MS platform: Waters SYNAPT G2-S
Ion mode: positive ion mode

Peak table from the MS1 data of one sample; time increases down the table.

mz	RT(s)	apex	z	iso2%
219.413	837	3.2e2	-	-
298.858	837	3.1e2	-	-
301.887	837	2.6e2	-	-
279.846	837	2.6e2	-	-
257.883	837	2.6e2	-	-
253.856	837	2.5e2	-	-
186.957	837	2.4e2	-	-
266.834	837	2.2e2	-	-
356.809	837	1.7e2	-	-
303.884	840	1.5e3	-	-
219.929	840	1.0e3	-	-
192.928	840	8.7e2	-	-
240.392	840	8.1e2	2	-
276.885	840	5.7e2	-	-
131.970	840	5.2e2	-	-
235.871	840	4.2e2	-	-
226.896	840	4.0e2	-	-
309.860	840	3.8e2	-	-
223.876	840	3.5e2	-	-
225.911	840	3.3e2	-	-
231.960	840	3.2e2	-	-
220.111	840	3.0e2	-	-
336.806	840	3.0e2	-	-
216.874	840	2.8e2	-	-
207.932	840	2.7e2	-	-
308.867	840	2.4e2	-	-
175.899	840	2.2e2	-	-
234.863	845	2.0e3	-	-
171.420	845	6.1e2	-	-
278.343	845	6.1e2	-	-
174.877	845	4.5e2	-	-
210.942	845	4.1e2	-	-
296.907	845	3.7e2	-	-
214.898	845	3.3e2	-	-
378.783	845	3.1e2	-	-
410.767	845	3.0e2	-	-
168.918	848	6.8e2	-	-
248.362	848	4.8e2	-	-
310.939	848	4.3e2	-	-
250.841	848	3.4e2	-	-
289.906	848	2.9e2	-	-
232.867	848	2.6e2	-	-
219.863	848	2.3e2	-	-
233.880	848	2.2e2	-	-
425.787	848	1.7e2	-	-
380.792	848	1.6e2	-	-
412.765	853	7.3e2	-	-
173.931	853	7.1e2	-	-
217.895	853	3.5e2	-	-
205.416	853	3.2e2	-	-
308.859	853	3.2e2	-	-
297.874	853	2.7e2	-	-
330.824	853	2.3e2	-	-
107.951	853	2.3e2	-	-
204.950	853	2.2e2	-	-
290.860	856	1.2e3	-	-
396.791	856	5.3e2	-	-
116.951	856	3.9e2	-	-
443.724	856	2.2e2	-	-
234.380	856	2.2e2	-	-
248.358	861	4.5e2	-	-
309.856	861	3.4e2	-	-
313.878	861	2.8e2	-	-
224.907	861	2.6e2	-	-
318.852	861	1.6e2	-	-
375.816	865	2.8e2	-	-
179.994	865	2.5e2	-	-
521.702	865	1.9e2	-	-
263.903	868	4.6e2	-	-
259.885	868	1.9e2	-	-
251.898	873	6.4e2	-	-
296.904	873	5.0e2	-	-
305.866	873	4.3e2	-	-
189.935	873	1.6e2	-	-
445.803	876	5.3e2	-	-
284.927	876	2.8e2	-	-
369.834	881	2.1e2	-	-
